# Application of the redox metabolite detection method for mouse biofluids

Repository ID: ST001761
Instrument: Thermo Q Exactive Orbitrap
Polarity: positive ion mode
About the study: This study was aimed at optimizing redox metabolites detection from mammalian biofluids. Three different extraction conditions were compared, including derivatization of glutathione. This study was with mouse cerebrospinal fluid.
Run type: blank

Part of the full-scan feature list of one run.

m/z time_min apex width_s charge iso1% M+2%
111.117 7.99 4.3e4 20 - - -
274.057 7.99 3.9e4 6 - - -
235.119 7.99 3.8e4 18 - - -
137.107 8.07 4.4e4 17 - - -
360.977 8.07 4.3e4 96 - - -
104.074 8.09 5.8e4 15 - - -
309.227 8.09 5.7e4 134 - - -
306.264 8.09 4.3e4 11 - - -
249.206 8.09 4.2e4 9 - - -
266.100 8.09 3.8e4 15 - - -
197.153 8.09 3.6e4 35 - - -
375.087 8.09 3.4e4 9 - - -
114.103 8.12 6.3e4 27 - - -
157.097 8.12 6.1e4 74 - - -
172.097 8.12 6.0e4 112 - - -
180.149 8.12 5.9e4 20 - - -
247.226 8.12 5.3e4 125 - - -
465.274 8.12 5.1e4 21 - - -
193.122 8.12 4.7e4 21 - - -
115.075 8.12 4.5e4 124 - - -
138.055 8.12 3.8e4 33 - - -
111.055 8.12 3.5e4 27 - - -
128.143 8.12 3.4e4 18 - - -
104.067 8.14 6.3e4 45 - - -
185.117 8.14 5.1e4 206 - - -
665.464 8.14 4.6e4 11 - - -
136.112 8.14 4.2e4 18 - - -
130.050 8.14 4.0e4 14 - - -
405.300 8.14 3.7e4 14 - - -
198.112 8.17 5.0e4 184 - - -
105.068 8.17 3.9e4 26 - - -
284.331 8.17 3.5e4 15 - - -
89.071 8.17 3.3e4 15 - - -
185.153 8.17 3.3e4 20 - - -
158.190 8.17 3.1e4 14 - - -
128.082 8.19 5.7e4 297 - - -
240.043 8.22 6.0e4 209 - - -
224.070 8.22 5.0e4 27 - - -
138.091 8.22 4.5e4 130 - - -
178.035 8.22 3.9e4 27 - - -
183.044 8.22 3.5e4 18 - - -
336.310 8.24 6.5e4 165 - - -
494.348 8.24 6.4e4 68 - - -
364.342 8.24 5.1e4 123 - - -
157.170 8.24 4.8e4 132 - - -
234.134 8.24 3.8e4 12 - - -
125.082 8.24 3.5e4 11 - - -
140.054 8.24 3.2e4 23 - - -
189.123 8.24 2.9e4 11 - - -
223.036 8.27 6.1e4 38 - - -
273.079 8.27 5.0e4 18 - - -
180.159 8.27 5.0e4 77 - - -
422.337 8.27 4.6e4 109 - - -
752.514 8.27 4.5e4 35 - - -
404.236 8.27 4.4e4 142 - - -
291.253 8.27 3.5e4 21 - - -
333.299 8.27 3.4e4 18 - - -
164.136 8.27 3.4e4 35 - - -
126.091 8.30 3.3e4 14 - - -
465.274 8.32 4.1e4 14 - - -
207.059 8.32 4.0e4 12 - - -
221.074 8.32 3.2e4 14 - - -
141.113 8.32 3.2e4 9 - - -
512.415 8.35 6.7e4 193 - - -
191.111 8.35 6.4e4 11 - - -
131.082 8.35 5.4e4 48 - - -
195.088 8.35 5.1e4 18 - - -
184.144 8.35 4.4e4 9 - - -
287.974 8.35 4.2e4 15 - - -
185.077 8.35 4.0e4 20 - - -
181.122 8.35 3.9e4 11 - - -
184.108 8.35 3.8e4 8 - - -
178.134 8.35 3.4e4 18 - - -
253.999 8.37 5.3e4 23 - - -
183.102 8.37 4.4e4 95 - - -
189.149 8.37 3.9e4 113 - - -
300.201 8.37 3.4e4 12 - - -
182.165 8.37 3.3e4 9 - - -
522.382 8.37 3.2e4 15 - - -
426.209 8.40 4.2e4 114 - - -
206.025 8.42 4.9e4 17 - - -
118.068 8.42 4.0e4 91 - - -
388.393 8.42 3.9e4 48 - - -
236.059 8.42 3.5e4 17 - - -
425.364 8.42 3.4e4 15 - - -
145.122 8.45 5.5e4 139 - - -
242.175 8.45 3.1e4 14 - - -
310.258 8.50 4.6e4 101 - - -
209.139 8.50 3.7e4 12 - - -
159.149 8.52 4.0e4 53 - - -
493.408 8.55 5.9e4 173 - - -
212.983 8.55 4.9e4 69 - - -
471.105 8.55 4.9e4 121 - - -
489.361 8.55 4.2e4 112 - - -
305.171 8.55 3.9e4 41 - - -
142.086 8.55 3.9e4 36 - - -
143.107 8.55 3.6e4 66 - - -
158.129 8.55 3.3e4 15 - - -
232.155 8.55 3.2e4 15 - - -
280.175 8.55 3.0e4 15 - - -
278.269 8.57 5.0e4 193 - - -
293.196 8.57 2.9e4 11 - - -
546.463 8.60 4.5e4 110 - - -
275.258 8.60 4.2e4 80 - - -
185.165 8.60 3.5e4 29 - - -
132.102 8.60 3.2e4 53 - - -
472.340 8.62 7.1e4 170 - - -
431.384 8.62 6.9e4 136 - - -
208.162 8.62 6.9e4 92 - - -
400.305 8.62 6.0e4 155 - - -
556.441 8.62 5.8e4 87 - - -
577.414 8.62 4.9e4 126 - - -
621.439 8.62 4.8e4 165 - - -
377.325 8.62 4.3e4 21 - - -
378.357 8.62 3.9e4 72 - - -
130.098 8.62 3.3e4 12 - - -
230.175 8.62 3.2e4 8 - - -
156.102 8.62 2.7e4 14 - - -
251.070 8.62 2.6e4 14 - - -
173.154 8.65 4.5e4 83 - - -
477.397 8.65 4.4e4 107 - - -
354.124 8.65 4.1e4 45 - - -
130.050 8.65 3.8e4 103 - - -
276.144 8.65 3.7e4 11 - - -
413.266 8.65 3.2e4 20 - - -
273.253 8.65 3.2e4 14 - - -
264.253 8.65 3.1e4 21 - - -
194.129 8.67 3.3e4 18 - - -
277.179 8.67 3.2e4 30 - - -
327.078 8.70 6.3e4 239 - - -
259.190 8.70 6.0e4 143 - - -
139.087 8.70 5.3e4 344 - - -
182.190 8.70 5.1e4 132 - - -
362.211 8.70 4.9e4 120 - - -
207.017 8.70 4.5e4 127 - - -
300.201 8.70 4.3e4 74 - - -
181.122 8.70 2.9e4 9 - - -
240.180 8.72 4.3e4 92 - - -
156.077 8.72 4.3e4 44 - - -
425.287 8.72 4.0e4 21 - - -
170.117 8.72 3.7e4 24 - - -
124.039 8.72 3.4e4 21 - - -
109.101 8.72 3.3e4 6 - - -
166.108 8.72 3.2e4 29 - - -
126.091 8.72 3.1e4 15 - - -
200.201 8.72 3.0e4 36 - - -
113.071 8.72 3.0e4 12 - - -
116.071 8.75 6.7e4 106 - - -
316.256 8.75 6.3e4 99 - - -
159.157 8.75 4.5e4 116 - - -
685.202 8.75 4.5e4 120 - - -
358.201 8.75 4.0e4 112 - - -
128.143 8.75 3.8e4 50 - - -
361.314 8.77 4.0e4 60 - - -
82.014 8.77 3.8e4 38 - - -
658.509 8.77 3.2e4 51 - - -
476.322 8.80 5.5e4 135 - - -
245.023 8.80 3.4e4 87 - - -
138.055 8.82 3.5e4 21 - - -
125.082 8.82 3.0e4 21 - - -
380.337 8.85 7.2e4 159 - - -
461.358 8.85 6.5e4 127 - - -
131.107 8.85 4.2e4 113 - - -
758.220 8.85 3.8e4 30 - - -
198.112 8.85 3.1e4 8 - - -
252.159 8.85 3.0e4 29 - - -
276.144 8.85 3.0e4 11 - - -
87.044 8.85 2.9e4 9 - - -
196.017 8.87 4.3e4 112 - - -
145.097 8.87 4.2e4 44 - - -
336.105 8.87 3.4e4 39 - - -
142.086 8.90 3.6e4 51 - - -
493.350 8.92 7.1e4 122 - - -
506.470 8.92 4.1e4 27 - - -
159.100 8.92 4.0e4 57 - - -
333.300 8.92 3.4e4 41 - - -
197.154 8.92 3.2e4 23 - - -
161.922 8.92 3.2e4 11 - - -
422.384 8.92 3.0e4 30 - - -
74.098 8.97 5.2e4 27 - - -
294.154 8.97 3.4e4 35 - - -
116.016 8.97 2.9e4 12 - - -
221.074 8.97 2.8e4 11 - - -
364.136 9.00 6.6e4 133 - - -
520.436 9.00 6.2e4 124 - - -
432.238 9.00 5.9e4 162 - - -
408.368 9.00 5.4e4 152 - - -
444.405 9.00 5.3e4 18 - - -
452.394 9.00 4.4e4 39 - - -
665.465 9.00 4.3e4 100 - - -
291.253 9.00 4.0e4 97 - - -
449.293 9.00 4.0e4 69 - - -
227.200 9.00 3.7e4 15 - - -
169.086 9.00 3.7e4 26 - - -
284.331 9.00 3.7e4 65 - - -
294.263 9.00 3.7e4 24 - - -
137.082 9.00 3.4e4 20 - - -
164.136 9.00 3.1e4 20 - - -
111.055 9.00 3.0e4 26 - - -
510.444 9.00 2.9e4 8 - - -
